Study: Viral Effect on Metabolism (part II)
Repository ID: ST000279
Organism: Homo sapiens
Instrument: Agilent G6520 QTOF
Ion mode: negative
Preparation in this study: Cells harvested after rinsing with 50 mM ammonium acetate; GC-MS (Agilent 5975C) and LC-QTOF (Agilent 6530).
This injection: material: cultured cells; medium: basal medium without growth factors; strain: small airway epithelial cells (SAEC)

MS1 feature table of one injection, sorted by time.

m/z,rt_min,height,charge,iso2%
196.999,32.75,3.6e3,-,-
391.237,32.77,1.8e3,-,-
120.036,32.78,4.6e3,-,-
263.047,32.78,3.1e3,-,-
397.139,32.78,2.7e3,-,-
248.061,32.83,3.1e3,-,-
263.106,32.83,2.1e3,-,-
294.986,32.83,1.7e3,-,-
459.303,32.83,1.7e3,-,-
325.030,32.85,3.1e3,-,-
391.241,32.85,1.8e3,-,-
267.231,32.85,1.8e3,-,-
277.055,32.85,1.7e3,-,-
157.033,32.88,1.9e3,-,-
289.121,32.88,1.8e3,-,-
279.134,32.92,2.3e3,-,-
383.126,32.93,2.2e3,-,-
391.087,32.93,2.1e3,-,-
347.176,32.93,1.9e3,-,-
345.090,32.93,1.8e3,-,-
473.286,32.98,1.9e3,-,-
315.250,33.10,2.1e3,-,-
232.924,33.12,2.7e3,-,-
195.040,33.13,2.1e3,-,-
157.085,33.15,2.1e3,-,-
285.262,33.15,1.8e3,-,-
291.107,33.17,2.7e3,-,-
233.154,33.17,2.0e3,-,-
222.033,33.18,3.8e3,-,-
323.206,33.18,1.8e3,-,-
236.048,33.20,2.7e3,-,-
307.027,33.22,1.9e3,-,-
475.299,33.22,1.9e3,-,-
275.106,33.23,4.2e3,-,-
291.102,33.23,2.8e3,-,-
279.139,33.25,1.8e3,-,-
473.283,33.25,1.8e3,-,-
223.031,33.25,1.8e3,-,-
459.308,33.27,2.2e3,-,-
254.025,33.27,1.9e3,-,-
265.032,33.28,1.7e3,-,-
344.985,33.30,3.0e3,-,-
391.087,33.30,1.8e3,-,-
323.208,33.37,1.8e3,-,-
289.075,33.40,2.7e3,-,-
287.047,33.40,2.0e3,-,-
377.189,33.40,2.0e3,-,-
269.243,33.42,3.2e3,-,-
254.077,33.42,1.8e3,-,-
157.086,33.45,2.0e3,-,-
297.242,33.45,1.8e3,-,-
263.047,33.47,3.3e3,-,-
315.253,33.47,2.3e3,-,-
289.117,33.47,1.9e3,-,-
312.994,33.50,1.9e3,-,-
263.100,33.57,2.0e3,-,-
449.285,33.57,1.7e3,-,-
372.113,33.60,1.8e3,-,-
301.076,33.62,1.8e3,-,-
279.135,33.63,1.9e3,-,-
307.162,33.67,2.3e3,-,-
383.124,33.67,2.0e3,-,-
254.075,33.67,1.9e3,-,-
391.239,33.68,2.0e3,-,-
116.998,33.68,1.8e3,-,-
337.232,33.72,2.1e3,-,-
447.275,33.75,2.6e3,-,-
196.998,33.77,2.9e3,-,-
391.084,33.77,2.2e3,-,-
285.260,33.77,2.0e3,-,-
263.104,33.78,2.1e3,-,-
312.990,33.80,2.1e3,-,-
263.048,33.82,3.0e3,-,-
285.198,33.82,2.5e3,-,-
195.044,33.83,1.9e3,-,-
297.029,33.85,1.7e3,-,-
447.271,33.88,2.1e3,-,-
304.170,33.92,1.7e3,-,-
185.154,33.95,1.8e3,-,-
269.244,33.98,3.2e3,-,-
213.186,33.98,1.9e3,-,-
305.139,33.98,1.9e3,-,-
263.044,34.03,3.0e3,-,-
325.031,34.03,2.7e3,-,-
285.263,34.05,2.3e3,-,-
291.102,34.07,2.7e3,-,-
195.043,34.08,1.8e3,-,-
277.052,34.08,1.7e3,-,-
383.128,34.10,2.0e3,-,-
307.166,34.10,1.8e3,-,-
289.120,34.13,1.8e3,-,-
233.154,34.17,2.0e3,-,-
223.028,34.22,2.2e3,-,-
575.272,34.22,2.0e3,-,-
279.140,34.23,1.8e3,-,-
297.244,34.23,1.7e3,-,-
196.999,34.27,2.9e3,-,-
263.104,34.27,2.2e3,-,-
287.046,34.27,1.8e3,-,-
352.858,34.27,1.7e3,-,-
307.026,34.28,2.1e3,-,-
427.117,34.30,1.9e3,-,-
345.089,34.30,1.7e3,-,-
195.045,34.32,2.1e3,-,-
347.183,34.32,1.8e3,-,-
289.118,34.33,2.2e3,-,-
265.034,34.35,2.1e3,-,-
157.085,34.35,1.8e3,-,-
195.040,34.37,1.9e3,-,-
337.232,34.42,2.2e3,-,-
315.251,34.42,2.1e3,-,-
244.989,34.42,1.9e3,-,-
263.046,34.48,3.4e3,-,-
297.242,34.50,1.8e3,-,-
305.142,34.52,1.8e3,-,-
196.998,34.55,2.9e3,-,-
279.135,34.55,2.1e3,-,-
439.111,34.55,1.9e3,-,-
339.034,34.63,2.1e3,-,-
244.987,34.63,1.9e3,-,-
461.288,34.63,1.7e3,-,-
244.990,34.67,1.8e3,-,-
391.236,34.67,1.7e3,-,-
307.164,34.68,2.0e3,-,-
267.228,34.68,1.8e3,-,-
279.231,34.70,1.8e3,-,-
345.091,34.72,1.8e3,-,-
305.143,34.75,1.8e3,-,-
269.241,34.80,3.3e3,-,-
244.985,34.82,2.1e3,-,-
309.171,34.82,1.9e3,-,-
262.073,34.83,2.7e3,-,-
265.031,34.83,1.9e3,-,-
344.985,34.93,2.7e3,-,-
